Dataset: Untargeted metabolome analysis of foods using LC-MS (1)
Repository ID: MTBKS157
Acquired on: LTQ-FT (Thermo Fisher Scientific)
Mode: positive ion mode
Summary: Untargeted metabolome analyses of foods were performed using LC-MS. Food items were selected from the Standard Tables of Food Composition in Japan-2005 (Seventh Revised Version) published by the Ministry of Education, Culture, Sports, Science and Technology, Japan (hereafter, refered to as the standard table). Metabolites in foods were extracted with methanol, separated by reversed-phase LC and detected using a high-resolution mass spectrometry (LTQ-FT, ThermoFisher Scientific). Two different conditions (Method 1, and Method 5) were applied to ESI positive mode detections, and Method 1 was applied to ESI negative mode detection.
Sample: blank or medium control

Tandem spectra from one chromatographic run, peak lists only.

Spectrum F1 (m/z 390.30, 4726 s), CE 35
mz,intensity
234.85,5
323.22,5
341.25,100
348.83,6
355.11,9
359.07,11
371.87,3
373.17,7
381.01,5

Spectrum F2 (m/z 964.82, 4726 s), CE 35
mz,intensity
918.07,100

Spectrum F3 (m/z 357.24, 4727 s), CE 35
mz,intensity
213.30,4
249.32,3
263.19,4
297.48,9
315.83,19
321.37,6
326.99,3
339.29,100
357.39,4

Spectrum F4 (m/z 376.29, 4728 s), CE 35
mz,intensity
131.04,35
136.99,10
151.16,22
214.88,11
219.29,20
247.32,6
291.63,7
295.17,5
327.31,21
331.07,12
331.90,11
341.32,100
356.22,12
358.89,32
366.88,26

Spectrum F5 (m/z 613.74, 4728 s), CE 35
mz,intensity
415.41,42
455.51,36
483.30,65
507.21,37
550.86,18
568.05,13
596.49,100

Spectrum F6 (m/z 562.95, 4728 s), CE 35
mz,intensity
268.89,67
393.20,17
443.58,100

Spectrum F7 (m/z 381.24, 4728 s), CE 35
mz,intensity
101.59,16
345.22,3
363.39,100

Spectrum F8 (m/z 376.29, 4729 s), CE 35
mz,intensity
142.85,11
267.28,25
281.31,8
293.20,20
330.34,8
341.38,100
358.17,43
359.20,68

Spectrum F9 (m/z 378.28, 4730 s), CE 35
mz,intensity
119.21,16
137.16,6
146.97,10
157.20,18
161.18,7
170.82,26
289.22,23
327.14,12
331.47,19
337.16,28
341.19,8
342.22,61
343.52,35
360.58,100

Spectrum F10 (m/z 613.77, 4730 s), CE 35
mz,intensity
180.10,35
266.05,37
272.37,9
280.12,8
316.12,11
357.23,9
514.56,43
557.44,49
567.12,11
587.04,54
596.04,47
604.29,100
609.25,53

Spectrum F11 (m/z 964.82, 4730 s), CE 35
mz,intensity
780.45,100

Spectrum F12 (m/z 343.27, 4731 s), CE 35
mz,intensity
307.30,3
325.26,100

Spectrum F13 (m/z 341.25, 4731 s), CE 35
mz,intensity
161.08,4
217.27,5
247.36,7
283.55,4
307.25,4
323.32,100

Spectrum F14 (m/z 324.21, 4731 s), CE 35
mz,intensity
268.16,100

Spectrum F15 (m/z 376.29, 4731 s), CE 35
mz,intensity
143.29,6
154.90,9
164.03,20
317.38,10
329.30,15
335.33,11
341.35,100
344.95,16
358.19,17
358.86,28

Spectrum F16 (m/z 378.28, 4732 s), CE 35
mz,intensity
119.10,6
135.05,42
141.09,52
149.16,24
151.05,11
152.99,13
175.10,12
175.82,12
241.49,23
258.89,38
262.06,17
264.10,40
266.24,7
288.80,43
304.27,19
360.57,100
361.36,47
372.71,23

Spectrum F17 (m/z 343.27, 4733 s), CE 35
mz,intensity
325.25,100

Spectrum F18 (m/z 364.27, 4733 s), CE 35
mz,intensity
123.19,60
148.96,64
151.10,54
189.30,22
205.18,56
241.67,30
247.17,60
265.73,87
323.32,20
327.71,74
345.92,100
347.15,73

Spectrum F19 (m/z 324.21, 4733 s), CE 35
mz,intensity
212.03,3
268.13,100

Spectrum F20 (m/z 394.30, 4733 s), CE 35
mz,intensity
201.03,48
348.02,34
366.52,23
376.58,78
377.45,100

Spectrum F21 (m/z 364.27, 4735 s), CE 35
mz,intensity
106.93,12
109.08,5
111.09,14
125.19,6
131.15,7
135.04,6
139.21,6
140.87,12
155.15,9
161.12,22
162.89,8
172.93,9
197.04,4
207.06,17
211.19,14
214.80,34
226.89,4
233.16,15
237.36,29
241.02,9
279.14,11
290.05,8
292.33,6
296.35,5
328.74,14
333.12,13
346.11,100
347.15,43

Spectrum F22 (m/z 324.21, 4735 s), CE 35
mz,intensity
211.96,4
268.25,100

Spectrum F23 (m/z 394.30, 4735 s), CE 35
mz,intensity
121.28,22
187.46,56
345.01,28
376.94,100

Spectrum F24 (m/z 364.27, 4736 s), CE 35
mz,intensity
115.06,8
125.15,18
137.10,10
139.00,31
141.02,10
143.18,14
147.18,16
154.92,17
158.92,10
171.37,21
181.02,20
197.03,6
217.09,6
229.34,11
237.20,16
265.05,6
292.45,13
295.28,8
306.63,4
321.36,6
323.44,7
329.19,18
346.19,100
347.32,55

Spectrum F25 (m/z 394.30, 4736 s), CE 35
mz,intensity
130.97,32
143.04,10
188.42,100
245.96,27
262.47,16
285.13,11
300.96,70
319.14,12
323.13,12
326.35,37
341.21,69
345.01,28
356.78,27
376.38,32
377.15,42
394.39,22

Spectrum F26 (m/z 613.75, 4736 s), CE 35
mz,intensity
219.46,7
270.12,10
272.30,8
349.29,5
379.45,27
385.08,6
455.15,11
578.18,15
596.25,100
596.93,3

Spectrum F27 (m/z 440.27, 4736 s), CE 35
mz,intensity
137.01,48
231.08,18
394.55,13
404.83,38
422.35,100

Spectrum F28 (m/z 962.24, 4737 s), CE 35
mz,intensity
659.97,35
917.31,29
943.59,34
946.34,100

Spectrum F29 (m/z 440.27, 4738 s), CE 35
mz,intensity
175.19,45
201.28,47
233.51,90
320.28,32
383.24,100
405.24,49

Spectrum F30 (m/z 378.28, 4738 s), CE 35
mz,intensity
133.07,6
137.20,15
147.32,12
150.91,4
163.79,12
164.73,10
167.24,7
169.15,18
179.05,6
180.12,4
183.05,7
189.19,23
213.12,4
225.57,6
226.55,18
273.96,6
288.96,17
296.84,10
314.38,5
317.47,18
320.10,6
329.03,25
332.84,32
333.45,5
343.26,16
346.98,10
359.93,45
361.12,100

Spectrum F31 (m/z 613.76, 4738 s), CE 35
mz,intensity
336.74,10
383.47,40
433.14,10
453.28,16
509.25,20
557.54,25
595.54,100
596.62,19

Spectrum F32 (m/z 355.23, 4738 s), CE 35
mz,intensity
225.31,10
313.77,32
314.46,7
323.35,5
332.08,4
337.20,100

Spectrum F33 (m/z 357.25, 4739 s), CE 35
mz,intensity
159.06,4
251.36,15
284.26,3
313.01,4
340.78,12
341.47,100

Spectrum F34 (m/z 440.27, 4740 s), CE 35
mz,intensity
112.82,9
243.18,12
337.25,42
353.49,38
373.44,30
399.37,25
405.03,8
421.29,10
422.71,100
425.76,68

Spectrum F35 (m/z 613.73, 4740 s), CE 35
mz,intensity
281.77,45
554.97,95
564.38,70
566.88,28
570.35,19
595.63,100

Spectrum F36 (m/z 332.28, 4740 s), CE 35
mz,intensity
149.20,51
256.88,19
275.18,23
279.10,20
296.87,100
313.98,78

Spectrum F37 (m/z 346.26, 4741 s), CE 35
mz,intensity
135.02,13
153.99,5
177.27,9
182.72,7
191.04,19
199.91,10
211.28,4
221.40,14
235.22,21
239.18,5
267.27,7
275.21,100
293.27,11
297.43,24
311.19,15
315.36,8
319.40,21
326.35,8
328.19,63
329.02,38

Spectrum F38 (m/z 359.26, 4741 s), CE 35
mz,intensity
116.43,14
251.22,3
266.37,4
267.04,3
288.96,3
296.33,7
327.90,10
341.28,100
342.23,12
345.07,11

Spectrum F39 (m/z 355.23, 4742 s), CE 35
mz,intensity
193.13,6
197.21,5
225.21,4
231.22,3
239.28,4
261.22,3
313.97,45
319.18,3
331.84,5
337.36,100
338.31,5

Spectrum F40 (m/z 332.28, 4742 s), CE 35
mz,intensity
165.13,48
258.39,100
297.40,29
314.14,52
315.15,62

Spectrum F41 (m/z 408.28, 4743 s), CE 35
mz,intensity
103.43,23
117.37,11
134.94,29
152.95,15
209.37,11
221.96,17
249.89,31
259.18,14
323.33,11
341.42,17
373.12,37
377.12,74
390.29,100
399.80,32

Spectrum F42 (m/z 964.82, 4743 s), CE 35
mz,intensity
694.75,24
952.39,100

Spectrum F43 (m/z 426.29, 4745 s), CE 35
mz,intensity
173.38,24
201.23,7
223.14,16
275.32,24
312.23,15
319.28,37
322.01,15
339.15,10
361.94,15
384.83,8
389.23,7
390.21,22
390.94,13
408.13,100
409.46,12

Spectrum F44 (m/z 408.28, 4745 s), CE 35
mz,intensity
198.78,4
237.23,10
263.15,13
273.31,24
279.34,12
282.99,5
318.88,100
336.87,11
341.35,25
359.20,19
373.23,11
377.17,9
390.33,36
391.58,30
393.47,9
398.78,17

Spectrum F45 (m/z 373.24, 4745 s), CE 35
mz,intensity
137.02,6
150.83,19
154.95,8
250.77,16
269.22,11
279.55,22
281.08,8
283.31,64
284.44,9
307.18,17
311.35,20
337.69,13
339.11,4
342.40,20
355.41,100
357.20,10
369.06,34
372.95,13

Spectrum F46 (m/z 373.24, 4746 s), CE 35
mz,intensity
203.21,18
211.09,4
225.33,7
236.12,9
265.57,9
279.36,5
281.37,9
283.39,17
287.39,5
315.27,16
327.06,5
334.19,4
337.57,12
342.56,9
343.19,25
355.14,100
364.10,26

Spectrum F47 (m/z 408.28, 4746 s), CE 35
mz,intensity
166.71,43
175.16,40
195.12,29
235.29,21
275.23,51
323.35,48
337.25,63
341.25,25
344.47,92
345.30,97
359.27,25
364.05,19
372.59,96
386.21,100
390.44,31

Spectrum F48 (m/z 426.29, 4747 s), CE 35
mz,intensity
174.81,7
199.03,5
254.04,7
257.05,15
310.10,20
339.49,28
367.93,10
389.36,8
389.98,8
391.35,16
407.95,100
409.14,34
416.88,18

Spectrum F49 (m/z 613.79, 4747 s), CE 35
mz,intensity
336.80,29
395.04,59
548.38,53
549.49,15
567.91,57
595.65,100
596.46,88

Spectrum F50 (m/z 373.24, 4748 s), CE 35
mz,intensity
159.30,4
197.05,5
243.00,4
265.08,19
279.40,17
281.20,7
283.30,17
313.48,5
327.16,6
329.13,6
335.19,6
355.24,100

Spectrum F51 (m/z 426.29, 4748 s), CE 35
mz,intensity
133.11,13
220.82,39
339.53,20
370.34,14
383.22,13
408.63,100
409.29,16
